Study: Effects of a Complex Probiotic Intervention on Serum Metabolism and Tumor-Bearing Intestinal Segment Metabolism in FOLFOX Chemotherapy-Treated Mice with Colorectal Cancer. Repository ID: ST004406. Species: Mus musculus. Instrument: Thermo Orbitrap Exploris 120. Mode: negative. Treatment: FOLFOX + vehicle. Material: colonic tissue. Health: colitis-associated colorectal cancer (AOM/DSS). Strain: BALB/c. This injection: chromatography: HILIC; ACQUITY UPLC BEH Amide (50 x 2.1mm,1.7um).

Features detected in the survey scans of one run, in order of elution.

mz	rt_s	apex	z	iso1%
760.510	113	5.1e5	1	45
831.499	113	4.2e5	-	-
568.360	113	4.1e5	-	-
508.339	113	3.9e5	-	-
171.040	113	3.0e5	-	-
179.031	113	2.6e5	-	-
621.386	113	2.6e5	-	-
658.356	113	2.4e5	-	-
408.250	113	2.4e5	-	-
270.108	113	1.5e5	-	-
441.087	114	1.7e6	-	-
788.418	114	1.7e6	-	-
646.356	114	1.7e6	1	38
432.222	114	1.6e6	1	24
1058.513	114	1.3e6	-	-
506.323	114	1.2e6	1	27
853.433	114	9.6e5	1	42
349.075	114	8.7e5	-	-
457.061	114	8.2e5	-	-
241.057	114	7.7e5	-	-
826.406	114	6.9e5	1	30
851.414	114	4.2e5	-	-
366.104	114	4.1e5	-	-
758.495	114	4.1e5	-	-
72.993	114	3.0e5	-	-
157.025	114	2.1e5	-	-
118.014	114	1.9e5	-	-
281.050	115	1.4e6	-	-
263.039	115	1.2e6	-	-
280.066	115	9.1e5	-	-
1056.496	115	6.8e5	-	-
223.038	115	4.0e5	-	-
188.055	115	3.2e5	-	-
786.402	115	3.0e5	-	-
1094.483	115	2.8e5	-	-
353.126	115	2.0e5	-	-
494.322	115	2.0e5	-	-
1071.311	115	1.4e6	1	55
135.032	115	1.0e6	-	-
825.214	115	1.0e6	1	47
608.354	115	8.3e5	-	-
235.108	115	7.2e5	-	-
637.307	115	3.5e5	-	-
620.167	115	2.8e5	-	-
774.402	115	2.4e5	-	-
593.110	115	2.3e5	-	-
598.370	115	2.0e5	-	-
861.191	115	1.6e5	-	-
852.434	116	1.7e6	-	-
825.398	116	1.4e6	-	-
573.104	116	1.3e6	1	25
504.307	116	7.9e5	-	-
841.187	116	6.3e5	1	40
839.207	116	4.6e5	-	-
874.417	116	4.0e5	1	30
290.059	116	4.0e5	-	-
300.191	116	3.9e5	-	-
83.155	116	3.4e5	-	-
352.088	116	3.4e5	-	-
530.172	116	3.2e5	-	-
772.387	116	2.5e5	-	-
363.187	116	1.9e5	-	-
498.351	116	1.8e5	-	-
459.098	116	1.7e5	-	-
204.047	116	1.7e5	-	-
339.074	116	1.6e5	-	-
609.084	116	1.5e5	-	-
1014.451	117	1.8e6	1	49
630.325	117	1.4e6	1	26
352.123	117	1.2e6	-	-
291.056	117	1.0e6	1	26
530.300	117	9.3e5	1	21
115.021	117	7.7e5	-	-
975.638	117	6.5e5	-	-
672.332	117	5.5e5	-	-
587.364	117	5.0e5	-	-
592.321	117	4.9e5	-	-
1093.479	117	4.8e5	-	-
552.328	117	4.3e5	-	-
798.379	117	4.1e5	-	-
914.436	117	3.8e5	-	-
973.624	117	3.8e5	-	-
799.382	117	3.5e5	-	-
743.407	117	3.4e5	-	-
293.032	117	3.4e5	-	-
670.318	117	3.2e5	-	-
647.161	117	3.1e5	-	-
760.388	117	2.8e5	-	-
768.354	117	2.7e5	-	-
502.292	117	2.5e5	-	-
450.140	117	1.8e5	-	-
114.025	117	1.7e5	-	-
596.391	117	1.3e6	-	-
453.164	117	1.1e6	-	-
307.033	117	8.3e5	-	-
582.339	117	8.3e5	-	-
566.380	117	8.3e5	1	35
390.169	117	8.2e5	-	-
189.055	117	7.9e5	-	-
636.103	117	5.9e5	1	20
212.082	117	4.6e5	-	-
543.302	117	3.7e5	-	-
770.369	117	3.4e5	-	-
541.287	117	3.2e5	-	-
663.130	117	2.3e5	-	-
1038.448	117	2.3e5	-	-
1109.270	117	2.0e5	-	-
904.183	117	1.8e5	-	-
888.209	117	1.5e5	-	-
215.139	118	1.8e6	-	-
466.292	118	9.6e5	-	-
744.356	118	7.0e5	1	25
620.129	118	6.0e5	-	-
241.092	118	5.9e5	-	-
487.235	118	5.8e5	-	-
277.023	118	5.4e5	-	-
261.054	118	4.5e5	-	-
762.366	118	4.3e5	-	-
469.104	118	4.1e5	-	-
346.063	118	4.1e5	-	-
565.286	118	3.5e5	-	-
485.083	118	3.3e5	-	-
551.147	118	3.0e5	-	-
590.305	118	2.9e5	-	-
282.082	118	2.7e5	-	-
563.269	118	2.7e5	-	-
360.111	118	2.6e5	-	-
213.086	118	1.9e5	-	-
570.375	119	1.2e6	1	27
145.050	119	1.2e6	-	-
988.435	119	8.9e5	1	47
293.113	119	6.9e5	-	-
604.309	119	6.7e5	-	-
392.032	119	6.6e5	-	-
353.054	119	5.2e5	-	-
261.045	119	5.2e5	-	-
791.590	119	2.6e5	-	-
438.125	119	2.4e5	-	-
507.072	119	2.3e5	-	-
748.428	119	2.2e5	-	-
264.020	119	1.5e5	-	-
466.329	119	1.6e6	1	27
540.365	119	1.3e6	-	-
732.392	119	8.7e5	1	40
537.254	119	7.8e5	-	-
553.228	119	5.4e5	-	-
515.272	119	4.8e5	-	-
564.291	119	3.6e5	-	-
543.339	119	3.6e5	-	-
644.302	119	3.5e5	-	-
189.975	119	2.4e5	-	-
289.036	119	2.2e5	-	-
658.085	119	1.5e5	-	-
718.341	119	1.5e5	-	-
255.042	119	1.4e5	-	-
171.027	120	1.4e6	-	-
450.261	120	1.3e6	1	31
368.023	120	1.1e6	1	11
365.049	120	4.9e5	-	-
187.001	120	4.7e5	-	-
325.031	120	4.2e5	-	-
210.038	120	3.8e5	-	-
341.004	120	2.5e5	-	-
252.072	120	2.0e5	-	-
211.082	120	1.8e5	-	-
237.007	120	1.5e5	-	-
616.346	120	1.4e5	-	-
352.049	121	1.6e6	-	-
247.012	121	5.1e5	-	-
174.001	121	4.2e5	-	-
294.111	121	2.7e5	-	-
275.057	121	2.6e5	-	-
268.030	121	1.5e5	-	-
148.040	121	1.4e5	-	-
99.008	121	6.1e5	-	-
706.377	121	4.1e5	-	-
259.129	121	3.0e5	-	-
523.275	121	2.9e5	-	-
171.014	121	2.8e5	-	-
308.001	121	1.5e5	-	-
699.098	121	1.4e5	-	-
251.977	121	1.4e5	-	-
303.093	122	1.2e6	-	-
106.041	122	4.7e5	-	-
280.096	122	3.4e5	-	-
231.035	122	2.6e5	-	-
111.020	123	1.5e6	-	-
109.040	123	6.5e5	-	-
239.986	123	3.8e5	-	-
418.109	123	3.1e5	-	-
347.035	123	2.8e5	-	-
95.025	123	2.4e5	-	-
98.028	123	2.1e5	-	-
196.047	123	1.4e5	-	-
156.990	123	1.3e6	-	-
217.002	123	1.2e6	1	6
305.069	123	6.5e5	-	-
349.075	123	6.3e5	1	15
330.202	123	2.9e5	-	-
98.020	123	2.4e5	-	-
